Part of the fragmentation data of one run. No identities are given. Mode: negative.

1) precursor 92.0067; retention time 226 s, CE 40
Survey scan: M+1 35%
60.992 (18%),
62.997 (77%),
65.014 (100%),
72.993 (48%),
85.998 (8%)

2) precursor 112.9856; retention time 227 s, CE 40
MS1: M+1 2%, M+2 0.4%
68.995 (100%),
112.986 (3%)

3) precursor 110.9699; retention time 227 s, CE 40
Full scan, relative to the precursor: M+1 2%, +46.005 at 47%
50.078 (50%),
57.939 (47%),
79.559 (41%),
81.315 (43%),
110.970 (100%)

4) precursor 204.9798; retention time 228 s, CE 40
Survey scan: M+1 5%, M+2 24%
60.993 (22%),
61.010 (16%),
88.988 (100%),
110.033 (9%),
112.924 (8%),
116.978 (11%),
125.024 (49%),
132.996 (16%),
160.843 (9%)

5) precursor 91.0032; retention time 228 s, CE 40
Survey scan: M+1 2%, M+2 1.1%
60.993 (66%),
61.996 (52%),
62.997 (100%),
72.993 (23%)

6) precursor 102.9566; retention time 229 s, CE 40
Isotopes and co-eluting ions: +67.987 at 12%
52.150 (4%),
57.034 (6%),
59.013 (100%),
69.244 (4%),
83.693 (4%),
90.745 (4%),
101.096 (4%)

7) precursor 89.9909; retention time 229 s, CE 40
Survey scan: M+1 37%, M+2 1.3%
60.992 (100%),
61.996 (5%),
89.991 (6%)

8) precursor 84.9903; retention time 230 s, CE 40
57.993 (100%)

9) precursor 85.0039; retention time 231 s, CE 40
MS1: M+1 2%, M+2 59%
57.993 (6%),
85.004 (100%)

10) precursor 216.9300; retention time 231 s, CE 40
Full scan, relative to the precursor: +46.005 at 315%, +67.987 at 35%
71.514 (4%),
88.988 (7%),
90.971 (46%),
140.402 (6%),
144.946 (100%),
195.618 (5%)

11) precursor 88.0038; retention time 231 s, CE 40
50.393 (4%),
57.772 (4%),
60.993 (100%),
70.192 (4%)

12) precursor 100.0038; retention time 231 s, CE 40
72.993 (100%),
100.004 (13%)

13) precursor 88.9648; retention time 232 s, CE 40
60.992 (100%)

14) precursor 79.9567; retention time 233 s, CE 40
78.918 (1%),
78.959 (4%),
79.957 (100%)

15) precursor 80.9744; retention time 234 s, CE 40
79.957 (100%),
80.917 (20%),
80.956 (4%),
80.965 (5%)

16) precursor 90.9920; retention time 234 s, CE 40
60.992 (59%),
61.996 (21%),
62.997 (73%),
72.993 (25%),
90.992 (100%)

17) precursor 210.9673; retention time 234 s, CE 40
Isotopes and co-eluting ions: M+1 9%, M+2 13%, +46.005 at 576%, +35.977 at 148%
73.878 (4%),
102.947 (4%),
108.022 (100%),
110.934 (4%),
138.987 (4%)

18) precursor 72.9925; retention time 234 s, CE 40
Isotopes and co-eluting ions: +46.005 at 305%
52.775 (2%),
55.662 (2%),
65.720 (2%),
66.846 (2%),
71.123 (3%),
72.993 (100%)

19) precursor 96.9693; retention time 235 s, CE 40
78.959 (100%),
79.957 (3%),
96.969 (16%)

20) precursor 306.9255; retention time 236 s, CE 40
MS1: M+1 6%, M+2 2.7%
90.971 (30%),
144.946 (100%),
216.931 (12%)

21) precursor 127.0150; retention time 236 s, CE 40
50.622 (61%),
82.946 (100%),
121.660 (60%)

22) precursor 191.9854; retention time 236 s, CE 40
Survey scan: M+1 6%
79.957 (4%),
80.965 (4%),
81.953 (19%),
82.961 (29%),
82.969 (4%),
108.022 (16%),
109.030 (100%),
110.033 (25%),
111.034 (7%),
191.985 (7%)

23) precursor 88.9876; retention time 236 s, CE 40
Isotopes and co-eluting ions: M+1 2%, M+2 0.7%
60.992 (100%),
88.988 (70%)

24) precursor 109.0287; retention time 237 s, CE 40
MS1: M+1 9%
73.600 (47%),
99.296 (50%),
109.030 (100%)

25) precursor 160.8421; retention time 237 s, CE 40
59.013 (4%),
61.010 (5%),
67.994 (3%),
73.029 (6%),
83.014 (6%),
85.029 (3%),
92.081 (3%),
103.920 (8%),
149.065 (3%),
160.843 (100%)

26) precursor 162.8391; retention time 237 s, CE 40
62.912 (3%),
69.055 (3%),
72.993 (7%),
100.988 (6%),
118.993 (23%),
141.113 (3%),
162.839 (100%)

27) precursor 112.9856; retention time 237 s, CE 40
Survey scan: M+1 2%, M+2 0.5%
68.995 (100%),
112.986 (4%)

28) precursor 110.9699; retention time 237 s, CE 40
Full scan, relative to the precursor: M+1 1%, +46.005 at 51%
64.284 (78%),
69.061 (88%),
110.970 (100%)

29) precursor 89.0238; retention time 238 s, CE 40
60.992 (100%)

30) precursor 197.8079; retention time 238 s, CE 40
114.952 (7%),
160.842 (37%),
162.839 (100%),
197.808 (32%)

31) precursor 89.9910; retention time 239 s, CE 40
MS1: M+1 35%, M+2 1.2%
60.992 (100%),
61.996 (4%),
89.991 (5%)

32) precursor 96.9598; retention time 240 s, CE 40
78.959 (88%),
79.957 (4%),
96.960 (100%)

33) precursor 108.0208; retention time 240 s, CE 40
56.214 (6%),
92.902 (7%),
95.503 (6%),
108.022 (100%)

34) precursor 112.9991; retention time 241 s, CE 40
68.995 (100%)

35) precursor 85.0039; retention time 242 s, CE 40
51.062 (1%),
57.993 (6%),
59.940 (1%),
85.004 (100%)

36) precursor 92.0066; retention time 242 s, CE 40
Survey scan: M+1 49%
60.992 (44%),
62.997 (100%),
65.014 (92%),
72.993 (50%)

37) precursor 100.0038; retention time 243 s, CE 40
72.993 (100%),
100.004 (15%)

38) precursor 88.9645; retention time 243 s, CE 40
60.992 (100%)

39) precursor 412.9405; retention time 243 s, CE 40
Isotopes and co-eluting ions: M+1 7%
80.965 (7%),
99.060 (4%),
108.022 (100%),
109.030 (31%),
164.055 (4%),
188.986 (49%),
206.978 (8%),
210.969 (36%),
300.962 (7%)

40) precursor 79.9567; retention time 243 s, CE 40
78.958 (2%),
79.957 (100%)

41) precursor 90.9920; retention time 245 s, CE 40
60.992 (65%),
61.996 (43%),
62.997 (100%),
72.993 (10%),
90.992 (69%)

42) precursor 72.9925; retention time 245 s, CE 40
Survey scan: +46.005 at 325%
67.167 (2%),
72.993 (100%)

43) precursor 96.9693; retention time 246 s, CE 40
78.959 (100%),
79.957 (5%),
96.969 (17%)

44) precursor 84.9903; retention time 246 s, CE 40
57.993 (100%),
61.037 (13%),
64.029 (15%)

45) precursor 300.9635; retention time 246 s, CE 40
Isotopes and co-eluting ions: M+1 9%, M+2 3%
79.957 (10%),
80.965 (13%),
102.947 (5%),
108.022 (100%),
109.030 (36%),
188.987 (45%),
210.968 (17%)

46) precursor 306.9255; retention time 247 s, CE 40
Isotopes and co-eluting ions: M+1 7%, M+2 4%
90.971 (28%),
144.946 (100%),
216.931 (16%)

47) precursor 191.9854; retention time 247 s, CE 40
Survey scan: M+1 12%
80.965 (4%),
81.953 (20%),
82.961 (27%),
102.949 (3%),
108.022 (18%),
109.030 (100%),
110.033 (28%),
111.034 (8%),
191.983 (5%)

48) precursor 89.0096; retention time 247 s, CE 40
60.992 (100%)

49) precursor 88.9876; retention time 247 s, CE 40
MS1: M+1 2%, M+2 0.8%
60.992 (100%),
88.988 (71%)

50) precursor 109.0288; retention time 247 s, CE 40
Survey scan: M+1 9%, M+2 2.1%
75.449 (64%),
90.189 (54%),
109.029 (100%)

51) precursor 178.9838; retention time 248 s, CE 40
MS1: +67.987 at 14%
60.992 (26%),
88.988 (100%),
90.998 (7%),
134.968 (9%),
134.988 (5%)

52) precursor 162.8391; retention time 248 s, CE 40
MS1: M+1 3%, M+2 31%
72.993 (7%),
100.987 (5%),
118.993 (21%),
121.127 (3%),
162.839 (100%)

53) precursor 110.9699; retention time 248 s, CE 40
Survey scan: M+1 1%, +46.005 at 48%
52.583 (84%),
54.207 (87%),
92.175 (100%),
98.908 (89%)

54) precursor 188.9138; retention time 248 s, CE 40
79.957 (20%),
80.965 (26%),
108.022 (14%),
109.029 (100%)

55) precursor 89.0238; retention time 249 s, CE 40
60.992 (100%)

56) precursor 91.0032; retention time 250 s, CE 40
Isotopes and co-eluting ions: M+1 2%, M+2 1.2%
60.992 (95%),
61.996 (40%),
62.997 (100%),
72.993 (21%)

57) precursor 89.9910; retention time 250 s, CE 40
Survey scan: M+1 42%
60.992 (100%),
61.996 (4%),
89.991 (5%)

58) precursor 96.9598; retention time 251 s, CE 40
78.959 (100%),
79.957 (4%),
96.960 (79%)

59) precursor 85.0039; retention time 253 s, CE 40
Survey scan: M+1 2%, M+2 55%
54.999 (1%),
57.993 (5%),
81.061 (1%),
85.004 (100%)

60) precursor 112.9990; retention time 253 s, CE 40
68.995 (100%)

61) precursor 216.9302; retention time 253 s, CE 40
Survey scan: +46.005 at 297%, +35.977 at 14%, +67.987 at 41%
88.988 (14%),
90.971 (56%),
126.945 (8%),
144.946 (100%),
203.885 (6%)

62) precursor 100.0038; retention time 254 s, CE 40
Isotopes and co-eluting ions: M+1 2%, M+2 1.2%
72.993 (100%),
100.004 (13%)

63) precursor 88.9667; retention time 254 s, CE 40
60.992 (100%)

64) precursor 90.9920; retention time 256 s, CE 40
60.992 (97%),
61.996 (67%),
62.997 (100%),
72.993 (24%),
90.992 (74%)

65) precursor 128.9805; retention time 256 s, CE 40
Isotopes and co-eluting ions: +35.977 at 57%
60.992 (42%),
61.988 (9%),
84.991 (9%),
88.988 (100%),
110.970 (82%)

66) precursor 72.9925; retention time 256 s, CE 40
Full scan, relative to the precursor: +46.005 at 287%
72.009 (3%),
72.993 (100%)

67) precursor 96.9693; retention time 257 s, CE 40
78.959 (100%),
96.969 (16%)

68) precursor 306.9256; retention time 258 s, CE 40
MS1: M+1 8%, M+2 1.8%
90.971 (31%),
144.946 (100%),
216.930 (13%)

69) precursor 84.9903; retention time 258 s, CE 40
57.993 (100%),
77.074 (19%)

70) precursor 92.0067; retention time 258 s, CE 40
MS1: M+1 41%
60.992 (38%),
62.997 (100%),
65.014 (87%),
72.993 (22%)

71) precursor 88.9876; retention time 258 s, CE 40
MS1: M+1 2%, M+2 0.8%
60.992 (100%),
88.988 (62%)

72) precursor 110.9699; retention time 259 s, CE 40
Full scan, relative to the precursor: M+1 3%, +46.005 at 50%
53.314 (50%),
69.684 (56%),
91.989 (55%),
104.482 (57%),
110.970 (100%)

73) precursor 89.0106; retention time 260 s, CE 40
60.992 (100%)

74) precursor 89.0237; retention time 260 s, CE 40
60.992 (100%)

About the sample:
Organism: Canis lupus familiaris
Acquired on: Thermo Q Exactive Orbitrap
Study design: Serum metabolomes of diabetic dogs were compared with breed-matched healthy control dogs to test whether they resemble human type 1 diabetes. Untargeted LC-MS was run in positive and negative ion modes.
Material: serum
Sample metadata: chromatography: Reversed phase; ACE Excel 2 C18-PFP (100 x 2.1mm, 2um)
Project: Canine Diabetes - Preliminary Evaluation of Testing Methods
